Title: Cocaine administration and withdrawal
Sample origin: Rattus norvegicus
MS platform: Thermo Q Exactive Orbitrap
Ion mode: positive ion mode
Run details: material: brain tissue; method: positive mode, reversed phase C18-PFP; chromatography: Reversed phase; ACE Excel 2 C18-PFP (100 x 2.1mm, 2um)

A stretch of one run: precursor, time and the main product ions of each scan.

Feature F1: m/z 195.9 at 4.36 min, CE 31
178.1|7
177.1|7
163.9|100
151.0|5

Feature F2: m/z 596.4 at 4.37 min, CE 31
585.1|100
576.0|15
561.4|9
349.8|9
335.0|12
320.6|11
305.8|9
295.7|10
291.2|9
273.5|10
264.9|9
251.7|9
243.1|9
229.7|10

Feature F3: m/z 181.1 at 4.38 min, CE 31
163.1|9
162.0|5
149.0|31
135.1|28
134.1|100
133.2|70
132.3|4

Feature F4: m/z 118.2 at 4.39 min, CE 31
72.1|100

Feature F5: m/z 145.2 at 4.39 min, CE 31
127.1|67
103.1|5
101.0|9
99.2|7
86.2|7
85.1|100

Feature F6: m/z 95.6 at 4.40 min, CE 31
77.1|5
75.1|11
68.9|20
68.1|31
67.2|100

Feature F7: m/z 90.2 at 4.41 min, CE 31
73.2|6
72.0|100
62.1|41
61.4|20
60.6|8
57.5|4

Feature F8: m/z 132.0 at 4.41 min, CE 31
86.2|100

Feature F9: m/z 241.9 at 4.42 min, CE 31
225.1|100

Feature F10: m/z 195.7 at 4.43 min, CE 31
178.1|14
177.1|17
167.1|5
164.0|100
163.2|32
154.1|6
152.1|8
151.1|53
149.1|5
137.1|4
135.2|5
133.1|4
105.2|6

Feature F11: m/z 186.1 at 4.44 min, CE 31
169.0|51
168.1|26
167.0|100
157.1|12
154.1|49
153.1|16
143.1|10
141.0|10
140.1|13
139.1|11
126.2|11
111.1|9
110.1|100
109.3|11

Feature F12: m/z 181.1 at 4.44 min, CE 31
163.1|9
148.9|20
135.1|23
134.1|100
133.2|63
132.3|5

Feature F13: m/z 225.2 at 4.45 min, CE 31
208.1|7
207.1|54
189.2|6
174.1|20
165.1|9
162.2|5
161.1|43
134.2|8
133.1|100
119.1|7

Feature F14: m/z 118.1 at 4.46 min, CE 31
72.1|100

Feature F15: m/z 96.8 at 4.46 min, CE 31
79.1|51
69.2|100
55.2|71

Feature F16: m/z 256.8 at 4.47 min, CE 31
239.1|100
238.3|75
229.1|21
227.9|36
226.9|45
224.9|63
224.0|37
214.1|30
213.1|38
212.0|19
211.1|42
210.1|32
199.1|20
183.2|21

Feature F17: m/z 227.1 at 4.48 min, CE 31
209.1|72
208.1|70
195.1|6
190.1|9
175.1|27
174.2|13
166.1|10
162.1|50
161.2|27
135.3|5
134.2|100
133.2|75
120.2|5
119.1|5

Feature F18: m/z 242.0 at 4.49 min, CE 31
225.1|100

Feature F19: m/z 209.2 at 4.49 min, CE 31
135.1|19
134.1|100
133.2|11

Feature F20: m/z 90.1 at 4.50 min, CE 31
90.1|5
72.0|100
62.1|30
61.3|14

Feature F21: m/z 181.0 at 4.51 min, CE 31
163.0|10
162.0|5
149.0|36
135.1|23
134.1|100
133.2|63
132.3|5

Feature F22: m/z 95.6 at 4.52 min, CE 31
78.3|7
77.0|9
68.4|10
67.1|100
63.4|9

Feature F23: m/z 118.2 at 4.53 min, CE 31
72.1|100

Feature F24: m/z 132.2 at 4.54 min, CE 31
86.1|100

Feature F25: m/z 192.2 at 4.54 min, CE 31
120.1|7
119.1|100

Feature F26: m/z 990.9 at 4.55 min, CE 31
979.3|75
975.7|26
974.5|42
973.3|58
972.5|100
971.2|29
970.0|75
959.9|32
945.6|37
924.3|32
919.8|24
875.0|22
809.2|23
516.2|32

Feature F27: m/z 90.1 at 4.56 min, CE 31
73.1|7
72.0|100
62.0|47
61.0|8

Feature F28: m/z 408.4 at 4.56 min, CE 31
363.3|41
362.3|100
345.3|8
334.2|9
317.2|5
316.2|15
307.3|13
306.2|48
289.3|8
288.2|19
271.2|5
253.2|10
174.1|5
173.1|28

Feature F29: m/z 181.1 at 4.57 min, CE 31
163.1|6
162.0|4
149.1|24
135.1|23
134.1|100
133.2|66

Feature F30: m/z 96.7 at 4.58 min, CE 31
79.1|57
69.1|69
55.1|100

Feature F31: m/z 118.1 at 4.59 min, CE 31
72.1|100

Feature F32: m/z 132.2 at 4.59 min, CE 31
86.1|100

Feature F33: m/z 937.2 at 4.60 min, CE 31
920.7|81
919.5|61
918.5|79
917.7|100
917.0|21
901.8|23
892.5|21
891.7|24
890.1|24
867.4|19
834.1|19
807.8|23
806.7|19
657.8|24

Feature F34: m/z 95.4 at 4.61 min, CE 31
95.1|26
77.9|21
67.0|100
63.0|12

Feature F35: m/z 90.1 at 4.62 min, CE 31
90.1|5
72.1|100
62.1|37
61.4|24
60.4|9

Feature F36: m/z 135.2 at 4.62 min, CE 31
107.0|7
89.1|100

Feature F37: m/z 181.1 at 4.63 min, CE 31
163.1|6
162.0|4
149.0|15
135.1|24
134.1|100
133.2|63
132.3|5

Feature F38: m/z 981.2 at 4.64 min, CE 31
963.6|100
962.7|69
961.8|62
953.6|28
951.8|34
946.1|44
939.7|22
937.4|21
936.6|33
915.7|20
900.2|19
890.1|49
810.8|24
782.5|39

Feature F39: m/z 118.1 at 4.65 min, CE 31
72.1|100

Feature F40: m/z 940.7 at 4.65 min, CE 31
932.0|25
924.5|31
923.5|70
922.4|100
921.5|56
911.6|28
889.2|25
876.1|34
868.9|33
826.0|26
800.5|26
799.6|33
705.5|24
613.6|41

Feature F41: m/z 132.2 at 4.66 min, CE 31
86.1|100

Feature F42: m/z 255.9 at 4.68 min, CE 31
239.1|100

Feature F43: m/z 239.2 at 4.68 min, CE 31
221.1|18
188.1|5
176.2|7
175.2|93
148.1|6
147.2|100
133.2|22

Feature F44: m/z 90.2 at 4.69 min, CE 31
73.1|4
72.0|100
62.1|44
61.4|24

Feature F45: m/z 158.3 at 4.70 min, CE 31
116.1|7
103.1|5
102.1|100

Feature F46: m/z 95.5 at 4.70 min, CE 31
95.2|22
68.0|100
67.0|36

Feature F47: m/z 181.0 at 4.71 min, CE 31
163.1|8
162.1|5
149.0|29
135.1|20
134.1|100
133.2|67

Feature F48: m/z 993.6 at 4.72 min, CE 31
991.5|34
984.6|19
976.8|23
976.2|29
975.4|100
974.0|55
962.7|26
949.8|21
946.6|32
932.3|20
917.8|24
905.3|25
855.8|23
509.5|43

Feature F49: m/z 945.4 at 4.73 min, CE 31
933.2|55
927.5|95
926.6|94
916.6|64
910.3|44
906.4|50
901.7|74
900.7|50
898.0|58
879.8|52
874.2|100
815.5|44
810.8|48
781.5|44

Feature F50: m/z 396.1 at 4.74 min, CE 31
378.3|15
377.1|38
368.2|11
367.1|23
363.5|10
350.3|20
349.2|19
335.1|10
321.0|9
265.1|24
264.5|29
260.9|9
212.0|13
153.0|100

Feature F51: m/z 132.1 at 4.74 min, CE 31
86.2|100

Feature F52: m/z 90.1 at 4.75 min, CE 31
73.2|4
72.1|100
62.2|27
61.6|25

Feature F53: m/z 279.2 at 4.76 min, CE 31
279.1|8
202.2|12
201.0|100

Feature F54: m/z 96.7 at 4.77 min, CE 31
79.1|77
78.3|11
69.1|100
68.2|11
67.0|8
55.1|82

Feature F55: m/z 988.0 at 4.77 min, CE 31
969.5|90
968.6|92
951.3|100
950.5|47
945.5|38
944.4|55
943.4|40
940.3|67
919.2|40
912.1|77
901.2|56
900.4|37
777.5|43
740.3|40

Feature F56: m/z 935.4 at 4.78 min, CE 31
924.0|19
917.5|100
916.5|30
915.7|16
912.8|24
906.3|19
902.3|18
899.6|18
892.5|16
891.6|27
799.2|19
787.4|29
706.3|17
658.4|17

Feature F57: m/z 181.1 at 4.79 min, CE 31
163.1|7
162.0|4
149.0|22
135.1|23
134.1|100
133.1|60
132.2|4

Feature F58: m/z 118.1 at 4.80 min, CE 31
72.1|100

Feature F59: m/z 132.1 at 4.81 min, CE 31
86.1|100

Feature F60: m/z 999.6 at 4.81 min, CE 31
989.5|41
985.9|43
983.4|100
982.5|70
981.4|44
980.5|83
977.7|45
976.5|42
971.3|66
968.2|43
955.4|41
950.0|57
938.3|52
878.3|80

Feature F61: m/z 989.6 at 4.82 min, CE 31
977.9|56
972.6|76
971.6|78
970.5|100
961.1|68
955.7|53
946.9|36
940.2|57
915.4|48
875.9|39
869.1|37
841.9|36
718.5|39
642.5|46

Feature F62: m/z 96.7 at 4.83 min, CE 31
97.0|5
79.1|37
69.0|77
63.1|9
55.1|100

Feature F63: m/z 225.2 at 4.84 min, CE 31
143.1|6
100.1|100

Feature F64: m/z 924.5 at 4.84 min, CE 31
913.0|14
906.8|100
905.5|41
897.6|25
888.1|18
885.2|21
880.5|57
877.3|39
863.7|48
835.0|16
834.0|47
810.3|27
788.9|22
430.1|15

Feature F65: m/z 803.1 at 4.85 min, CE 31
794.5|35
790.6|100
788.4|16
787.1|24
785.6|23
784.5|41
782.1|69
778.0|20
763.4|35
758.5|46
725.4|16
719.6|18
693.9|13
687.7|18

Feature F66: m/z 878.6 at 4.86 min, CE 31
868.1|36
864.1|90
860.9|100
858.5|74
853.4|66
851.1|55
850.4|71
849.1|45
847.3|40
820.8|39
801.8|67
775.4|59
766.3|48
764.1|58

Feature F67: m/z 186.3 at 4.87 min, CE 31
169.9|9
169.0|55
168.2|29
167.1|50
157.1|12
154.1|16
153.1|17
143.0|9
140.2|10
139.2|10
110.2|58
85.1|56
71.1|100
57.1|71

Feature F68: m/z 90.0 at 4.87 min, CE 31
73.2|5
72.0|100
62.1|31
61.5|11
60.8|8

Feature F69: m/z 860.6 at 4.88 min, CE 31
848.9|20
843.0|100
841.8|23
833.3|47
825.2|30
815.1|26
806.9|38
800.2|25
796.7|20
787.7|24
732.7|20
671.8|27
491.5|22
393.4|21

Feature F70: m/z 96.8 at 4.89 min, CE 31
79.1|88
69.1|87
68.2|10
55.0|100

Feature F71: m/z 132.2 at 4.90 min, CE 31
86.2|100

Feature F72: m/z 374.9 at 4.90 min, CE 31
360.8|10
359.7|44
343.0|22
342.0|100

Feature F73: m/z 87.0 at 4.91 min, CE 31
69.1|100
55.1|6

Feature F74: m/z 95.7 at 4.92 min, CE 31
68.3|24
67.3|80
63.2|100
55.2|22

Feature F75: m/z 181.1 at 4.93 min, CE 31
163.1|6
162.1|4
149.0|6
135.1|23
134.1|100
133.2|60
132.3|5

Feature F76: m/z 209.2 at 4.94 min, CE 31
209.2|56
195.1|12
194.2|100

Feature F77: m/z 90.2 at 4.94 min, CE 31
73.1|4
72.0|100
62.0|49
61.3|12

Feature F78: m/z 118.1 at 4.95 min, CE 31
72.1|100

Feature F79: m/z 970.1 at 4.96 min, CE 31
956.7|50
953.7|54
952.6|35
951.7|27
950.2|39
947.1|100
940.5|23
938.8|27
907.6|78
898.4|49
883.7|23
873.9|21
855.5|21
579.8|22

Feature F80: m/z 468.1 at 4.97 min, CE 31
458.3|30
451.2|37
449.3|72
437.1|29
436.2|48
435.2|93
425.1|44
423.1|35
422.1|30
421.1|100
407.5|36
393.4|38
391.7|39
380.9|40

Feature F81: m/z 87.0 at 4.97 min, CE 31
69.1|100
55.2|27

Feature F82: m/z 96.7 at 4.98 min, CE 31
97.1|21
79.1|93
69.2|100
68.2|20
55.2|94

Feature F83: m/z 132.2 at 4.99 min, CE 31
86.1|100

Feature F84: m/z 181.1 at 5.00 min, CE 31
163.1|7
162.1|4
148.9|9
135.1|23
134.1|100
133.2|63
132.3|5

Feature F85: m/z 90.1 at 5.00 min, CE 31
73.1|5
72.1|100
62.1|61
61.1|13
58.1|6

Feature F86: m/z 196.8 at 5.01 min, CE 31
179.1|96
178.1|52
169.1|15
168.1|100
167.1|38
165.0|19
164.0|63
161.2|8
154.1|18
153.0|9
152.1|9
151.1|26
150.1|10
137.2|20

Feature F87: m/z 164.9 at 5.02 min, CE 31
133.0|100
132.0|13

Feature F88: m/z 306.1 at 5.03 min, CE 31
289.0|100
288.3|14
287.1|12
275.2|4
273.0|7
271.2|5
259.1|7
217.0|6
145.1|7

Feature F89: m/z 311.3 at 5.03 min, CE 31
311.2|31
294.1|23
293.1|100
287.5|9
281.0|12
279.2|44
278.2|16
267.0|17
265.0|15
251.1|10
237.2|27
219.2|11
177.2|16
167.1|18

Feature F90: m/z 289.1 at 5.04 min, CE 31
272.1|6
271.2|61
270.2|100
261.1|12
257.1|30
256.0|9
243.1|14
242.0|11
226.1|9
216.9|7
216.2|5
145.1|41
144.3|24
118.2|9

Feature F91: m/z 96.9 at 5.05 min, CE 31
79.2|100
69.1|72
55.2|55
